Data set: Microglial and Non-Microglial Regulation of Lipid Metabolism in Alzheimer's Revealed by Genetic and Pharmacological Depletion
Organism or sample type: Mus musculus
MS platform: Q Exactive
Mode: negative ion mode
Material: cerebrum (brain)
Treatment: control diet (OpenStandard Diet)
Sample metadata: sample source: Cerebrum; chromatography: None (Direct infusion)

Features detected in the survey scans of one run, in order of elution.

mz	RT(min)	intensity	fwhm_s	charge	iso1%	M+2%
604.324	0.97	1.8e4	7	-	-	-
905.515	0.97	1.8e4	2	-	-	-
709.962	0.97	1.8e4	3	-	-	-
644.384	0.97	1.8e4	5	-	-	-
698.969	0.97	1.2e4	4	-	-	-
583.229	0.99	1.8e4	5	-	-	-
692.940	0.99	2.5e4	7	-	-	-
771.429	0.99	1.4e4	6	-	-	-
769.532	0.99	9.9e3	3	-	-	-
592.946	1.00	1.6e4	5	-	-	-
676.946	1.00	1.1e4	4	-	-	-
771.978	1.01	3.5e4	8	-	-	-
700.525	1.01	2.8e4	17	1	44	-
689.391	1.01	2.0e4	7	-	-	-
606.376	1.01	1.9e4	4	-	-	-
988.840	1.01	1.8e4	6	-	-	-
776.940	1.01	1.7e4	3	-	-	-
695.461	1.02	4.0e4	3	-	-	-
785.992	1.02	3.4e4	3	-	-	-
719.465	1.02	3.2e4	2	-	-	-
888.479	1.02	3.2e4	14	-	-	-
749.530	1.02	3.1e4	16	-	-	-
715.000	1.02	2.9e4	3	-	-	-
889.577	1.02	1.6e4	7	-	-	-
794.503	1.02	1.4e4	3	-	-	-
701.489	1.02	1.3e4	5	-	-	-
625.281	1.03	1.5e4	9	-	-	-
573.328	1.03	1.0e4	3	-	-	-
617.369	1.04	1.2e4	10	-	-	-
910.935	1.04	1.1e4	4	-	-	-
719.397	1.06	2.0e4	8	-	-	-
917.536	1.06	1.9e4	2	-	-	-
790.500	1.06	1.8e4	5	-	-	-
711.530	1.06	1.3e4	14	-	-	-
789.475	1.07	1.3e4	5	-	-	-
678.402	1.08	4.8e4	14	1	47	-
678.463	1.08	4.3e4	9	-	-	-
751.544	1.08	2.9e4	8	-	-	-
860.524	1.08	2.6e4	7	-	-	-
860.541	1.08	2.3e4	8	-	-	-
834.471	1.08	2.3e4	6	-	-	-
710.949	1.08	2.0e4	11	-	-	-
754.441	1.08	1.7e4	6	-	-	-
671.464	1.08	1.6e4	8	-	-	-
812.442	1.08	1.5e4	7	-	-	-
704.302	1.08	1.5e4	9	-	-	-
785.513	1.08	1.2e4	4	-	-	-
880.608	1.09	2.3e4	5	-	-	-
847.529	1.09	2.3e4	17	-	-	-
823.529	1.09	2.0e4	9	-	-	-
754.572	1.09	1.7e4	5	-	-	-
759.498	1.09	1.3e4	4	-	-	-
941.802	1.11	4.2e4	6	1	51	-
892.642	1.11	3.6e4	6	-	-	-
835.570	1.11	2.9e4	5	-	-	-
792.542	1.11	2.7e4	12	-	-	-
722.505	1.11	2.7e4	13	-	-	-
889.558	1.11	2.6e4	9	-	-	-
678.473	1.11	2.4e4	9	-	-	-
867.505	1.11	2.0e4	7	-	-	-
914.581	1.11	1.7e4	6	-	-	-
752.512	1.11	1.5e4	9	-	-	-
730.545	1.11	1.4e4	8	-	-	-
934.939	1.11	1.4e4	5	-	-	-
659.548	1.12	3.5e4	6	-	-	-
804.952	1.12	2.5e4	4	-	-	-
856.505	1.12	2.3e4	6	-	-	-
618.376	1.14	1.4e4	5	-	-	-
580.269	1.15	5.9e4	8	-	-	-
762.505	1.15	5.3e4	17	-	-	-
803.560	1.15	4.8e4	5	-	-	-
722.450	1.15	4.3e4	3	-	-	-
664.346	1.15	3.8e4	6	-	-	-
679.358	1.15	3.6e4	3	-	-	-
651.404	1.15	3.4e4	9	-	-	-
736.439	1.15	3.3e4	15	-	-	-
795.441	1.15	3.0e4	10	1	56	-
819.516	1.15	3.0e4	8	-	-	-
807.533	1.15	3.0e4	10	-	-	-
851.524	1.15	2.9e4	10	-	-	-
870.619	1.15	2.9e4	5	-	-	-
835.487	1.15	2.8e4	2	-	-	-
880.500	1.15	2.7e4	4	-	-	-
942.924	1.15	2.6e4	4	-	-	-
666.441	1.15	2.4e4	8	-	-	-
659.945	1.15	2.4e4	5	-	-	-
660.386	1.15	2.3e4	3	-	-	-
957.786	1.15	2.1e4	7	1	53	-
762.518	1.15	2.0e4	14	-	-	-
681.471	1.15	2.0e4	10	-	-	-
796.542	1.15	1.9e4	7	-	-	-
727.525	1.15	1.8e4	7	-	-	-
745.500	1.15	1.8e4	14	-	-	-
790.499	1.15	1.6e4	6	-	-	-
591.182	1.15	1.5e4	7	-	-	-
740.382	1.15	1.5e4	8	-	-	-
982.862	1.15	1.3e4	3	-	-	-
710.431	1.16	6.2e4	5	1	61	-
759.477	1.16	5.4e4	6	-	-	-
721.962	1.16	3.5e4	9	-	-	-
692.940	1.16	3.4e4	4	-	-	-
822.524	1.16	3.3e4	17	-	-	-
593.407	1.16	3.1e4	5	-	-	-
973.835	1.16	2.8e4	14	-	-	-
783.476	1.16	2.6e4	3	2	69	-
606.879	1.16	2.6e4	3	-	-	-
557.308	1.16	2.5e4	3	-	-	-
742.938	1.16	2.4e4	8	-	-	-
682.443	1.16	2.4e4	8	-	-	-
623.295	1.16	2.2e4	9	-	-	-
775.932	1.16	2.2e4	7	-	-	-
557.334	1.16	2.1e4	3	-	-	-
904.945	1.16	2.0e4	5	-	-	-
714.469	1.16	1.9e4	3	-	-	-
764.007	1.16	1.8e4	7	-	-	-
792.385	1.16	1.6e4	8	-	-	-
751.503	1.17	6.2e4	6	-	-	-
858.620	1.17	1.8e4	7	-	-	-
745.556	1.17	1.2e4	2	-	-	-
914.581	1.18	1.1e4	4	-	-	-
694.954	1.19	1.7e4	13	-	-	-
692.411	1.19	1.1e4	2	-	-	-
722.970	1.20	4.8e4	6	-	-	-
774.496	1.20	4.3e4	10	-	-	-
711.978	1.20	3.7e4	10	-	-	-
782.533	1.20	3.2e4	5	-	-	-
785.991	1.20	2.8e4	6	-	-	-
835.570	1.20	2.5e4	10	-	-	-
617.369	1.20	1.8e4	5	-	-	-
590.949	1.20	1.3e4	4	-	-	-
795.476	1.20	1.2e4	3	-	-	-
796.985	1.20	3.6e4	14	-	-	-
758.495	1.20	2.9e4	8	-	-	-
720.857	1.20	2.8e4	17	-	-	-
768.954	1.20	2.8e4	4	-	-	-
783.498	1.20	2.8e4	4	-	-	-
860.542	1.20	2.3e4	13	-	-	-
704.403	1.20	2.2e4	6	-	-	-
626.949	1.20	2.1e4	6	-	-	-
819.534	1.20	2.0e4	6	-	-	-
737.441	1.20	1.7e4	5	-	-	-
919.835	1.20	1.6e4	7	-	-	-
721.479	1.20	1.6e4	6	-	-	-
734.469	1.21	5.9e4	7	-	-	-
732.479	1.21	3.2e4	7	-	-	-
699.475	1.21	2.8e4	4	-	-	-
740.511	1.21	2.2e4	12	-	-	-
604.324	1.21	2.0e4	9	-	-	-
634.324	1.21	2.0e4	7	-	-	-
758.386	1.22	3.1e4	5	-	-	-
853.843	1.22	2.6e4	13	-	-	-
700.482	1.22	2.3e4	15	-	-	-
859.471	1.22	2.2e4	4	-	-	-
571.288	1.22	1.7e4	6	-	-	-
866.588	1.22	1.6e4	5	-	-	-
983.809	1.22	1.5e4	5	-	-	-
743.540	1.22	1.4e4	6	-	-	-
606.377	1.23	2.6e4	3	-	-	-
605.317	1.23	2.2e4	3	-	-	-
633.330	1.23	2.2e4	4	-	-	-
973.548	1.23	2.0e4	5	-	-	-
725.936	1.23	2.0e4	5	-	-	-
910.935	1.23	2.0e4	10	-	-	-
825.452	1.25	1.7e4	6	-	-	-
733.413	1.25	1.7e4	11	-	-	-
634.334	1.25	1.6e4	4	-	-	-
686.518	1.25	1.6e4	13	-	-	-
696.465	1.25	1.5e4	3	-	-	-
902.545	1.25	1.1e4	4	-	-	-
752.846	1.25	9.4e3	4	-	-	-
758.469	1.26	3.8e4	3	-	-	-
795.514	1.26	2.7e4	14	-	-	-
968.940	1.26	2.0e4	4	-	-	-
557.333	1.26	1.9e4	3	-	-	-
733.461	1.26	1.6e4	6	-	-	-
804.536	1.26	1.3e4	6	-	-	-
954.838	1.26	1.3e4	5	-	-	-
563.118	1.26	1.2e4	6	-	-	-
745.556	1.26	1.1e4	3	-	-	-
966.849	1.26	1.0e4	3	-	-	-
722.970	1.27	4.7e4	3	-	-	-
721.461	1.27	4.5e4	2	-	-	-
774.997	1.27	3.5e4	3	-	-	-
559.951	1.27	3.4e4	5	-	-	-
938.830	1.27	3.3e4	7	-	-	-
742.536	1.27	3.3e4	3	-	-	-
576.952	1.27	3.1e4	7	-	-	-
784.511	1.27	3.1e4	3	-	-	-
592.946	1.27	3.0e4	10	-	-	-
776.940	1.27	2.9e4	6	-	-	-
792.934	1.27	2.8e4	7	-	-	-
776.552	1.27	2.8e4	10	-	-	-
842.930	1.27	2.6e4	3	-	-	-
747.495	1.27	2.4e4	13	-	-	-
813.582	1.27	2.2e4	8	-	-	-
618.376	1.27	2.2e4	4	-	-	-
904.945	1.27	2.1e4	3	-	-	-
754.440	1.27	2.0e4	4	-	-	-
775.932	1.27	2.0e4	4	-	-	-
948.479	1.27	2.0e4	13	-	-	-
